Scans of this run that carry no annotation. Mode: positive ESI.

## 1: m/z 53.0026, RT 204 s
strong (>30%): 53.003
weak (<5%): 51.023 50.016

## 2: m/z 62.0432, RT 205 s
strong (>30%): 62.043
weak (<5%): 58.566 54.934

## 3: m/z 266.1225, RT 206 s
strong (>30%): 243.107 241.091 199.045 156.998
medium (5-30%): 266.124 199.986 197.029 185.029 142.981 136.987 111.055

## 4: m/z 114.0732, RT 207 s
strong (>30%): 90.948 72.937
medium (5-30%): 108.958 91.057 73.047 72.081
weak (<5%): 104.082 97.011 86.071 86.060 72.044 71.032 68.050 55.935 55.018

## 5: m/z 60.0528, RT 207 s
strong (>30%): 60.053
weak (<5%): 54.006

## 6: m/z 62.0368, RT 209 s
strong (>30%): 62.037
medium (5-30%): 59.521

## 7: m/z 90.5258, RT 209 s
strong (>30%): 72.937
medium (5-30%): 81.000 79.021 73.047 72.081 71.929
weak (<5%): 73.084 70.065 65.039 63.026 62.990 61.011 56.965 55.935 55.055

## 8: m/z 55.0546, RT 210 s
strong (>30%): 55.055 53.039
medium (5-30%): 53.003
weak (<5%): 51.023

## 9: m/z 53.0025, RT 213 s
strong (>30%): 53.003
weak (<5%): 51.023 50.016

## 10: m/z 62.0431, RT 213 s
strong (>30%): 62.043
weak (<5%): 58.005

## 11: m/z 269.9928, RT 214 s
strong (>30%): 257.994 226.003 207.993
medium (5-30%): 269.993 244.014 224.996 206.983 189.979 188.972 179.998 144.982 137.079 126.971 112.956 88.108 72.937
weak (<5%): 71.059

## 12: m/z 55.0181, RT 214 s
strong (>30%): 53.039 53.003
medium (5-30%): 55.018
weak (<5%): 51.023

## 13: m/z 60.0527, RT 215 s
strong (>30%): 60.053
weak (<5%): 54.006

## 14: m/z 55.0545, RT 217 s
strong (>30%): 55.055 53.039
medium (5-30%): 53.003
weak (<5%): 51.023

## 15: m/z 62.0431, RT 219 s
strong (>30%): 62.043
weak (<5%): 50.172

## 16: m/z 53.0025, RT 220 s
strong (>30%): 53.003
weak (<5%): 51.023 50.016

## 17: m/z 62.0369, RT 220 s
strong (>30%): 62.037
medium (5-30%): 59.521 50.818

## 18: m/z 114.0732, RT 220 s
strong (>30%): 90.948 72.937
medium (5-30%): 108.958 91.057 73.047 72.081
weak (<5%): 104.082 97.011 86.071 86.060 72.044 68.050 55.935

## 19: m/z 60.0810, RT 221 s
strong (>30%): 60.081
weak (<5%): 54.006

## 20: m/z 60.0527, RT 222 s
strong (>30%): 60.053
weak (<5%): 54.006

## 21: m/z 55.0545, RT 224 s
strong (>30%): 55.055 53.039
medium (5-30%): 53.003
weak (<5%): 51.023

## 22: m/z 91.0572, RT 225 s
strong (>30%): 91.058 72.937
medium (5-30%): 79.021 73.047
weak (<5%): 81.000 75.026 73.084 65.039 63.026 62.990 61.011 55.935 55.055

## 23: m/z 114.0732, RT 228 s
strong (>30%): 90.948 72.937
medium (5-30%): 108.958 91.057 73.047 72.081
weak (<5%): 104.082 86.071 71.032 68.050 55.935

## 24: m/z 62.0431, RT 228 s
strong (>30%): 62.043
weak (<5%): 54.957 51.200

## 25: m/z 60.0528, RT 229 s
strong (>30%): 60.053
weak (<5%): 55.946 54.006

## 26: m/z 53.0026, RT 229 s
strong (>30%): 53.003
weak (<5%): 51.023 50.015

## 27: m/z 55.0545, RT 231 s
strong (>30%): 55.055 53.039
medium (5-30%): 53.003
weak (<5%): 51.023

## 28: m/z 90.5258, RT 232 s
strong (>30%): 72.937
medium (5-30%): 79.021 73.047 72.081 71.929
weak (<5%): 81.000 73.937 73.084 65.039 62.990 61.011 56.965 55.935 55.054

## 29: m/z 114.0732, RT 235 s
strong (>30%): 90.948 72.937
medium (5-30%): 108.958 91.057 73.047 72.081
weak (<5%): 104.082 86.071 86.060 71.032 68.050 55.935

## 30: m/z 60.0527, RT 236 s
strong (>30%): 60.081 60.053 60.045

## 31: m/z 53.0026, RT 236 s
strong (>30%): 53.003
weak (<5%): 51.023 50.016

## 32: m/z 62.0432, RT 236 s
strong (>30%): 62.043
weak (<5%): 53.605

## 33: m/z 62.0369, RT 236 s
strong (>30%): 62.043 62.037
medium (5-30%): 62.032
weak (<5%): 61.979

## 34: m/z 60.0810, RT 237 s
strong (>30%): 60.081 60.053 60.045
weak (<5%): 59.931

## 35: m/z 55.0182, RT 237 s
strong (>30%): 55.018 53.039 53.003
medium (5-30%): 51.023
weak (<5%): 50.016

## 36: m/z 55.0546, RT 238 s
strong (>30%): 55.055 53.039
medium (5-30%): 53.003
weak (<5%): 51.023

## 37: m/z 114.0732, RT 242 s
strong (>30%): 90.948 72.937
medium (5-30%): 108.958 91.057 73.047 72.081
weak (<5%): 104.082 86.071 86.060 72.045 68.050 55.935

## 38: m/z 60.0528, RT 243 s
strong (>30%): 60.081 60.053 60.045
weak (<5%): 59.991 59.931

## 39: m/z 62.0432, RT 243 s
strong (>30%): 62.043
weak (<5%): 60.101

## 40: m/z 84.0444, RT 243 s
strong (>30%): 84.044
medium (5-30%): 56.050

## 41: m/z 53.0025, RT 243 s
strong (>30%): 53.003
weak (<5%): 51.023 50.015

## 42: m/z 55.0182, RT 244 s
strong (>30%): 55.018 53.039 53.003
weak (<5%): 51.023

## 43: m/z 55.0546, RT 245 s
strong (>30%): 55.055 53.039
medium (5-30%): 53.003
weak (<5%): 51.023

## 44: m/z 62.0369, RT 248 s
strong (>30%): 62.037
weak (<5%): 52.399

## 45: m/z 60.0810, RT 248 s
strong (>30%): 60.081
weak (<5%): 54.006

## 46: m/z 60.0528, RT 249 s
strong (>30%): 60.053
weak (<5%): 54.006

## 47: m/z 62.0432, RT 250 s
strong (>30%): 62.043
weak (<5%): 54.974

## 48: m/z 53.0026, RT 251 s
strong (>30%): 53.003
weak (<5%): 51.023 50.015

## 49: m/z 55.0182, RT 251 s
strong (>30%): 53.039 53.003
medium (5-30%): 55.018 51.023

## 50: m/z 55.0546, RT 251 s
strong (>30%): 55.055 53.039
medium (5-30%): 53.003
weak (<5%): 51.023

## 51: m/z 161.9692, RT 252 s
strong (>30%): 144.113 144.066 132.967 120.022 117.980 116.972 116.071 115.964 114.956 103.039 85.028 60.081 55.935
medium (5-30%): 88.003 78.871

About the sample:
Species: Homo sapiens
Method: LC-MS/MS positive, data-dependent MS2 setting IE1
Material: cord serum
Study: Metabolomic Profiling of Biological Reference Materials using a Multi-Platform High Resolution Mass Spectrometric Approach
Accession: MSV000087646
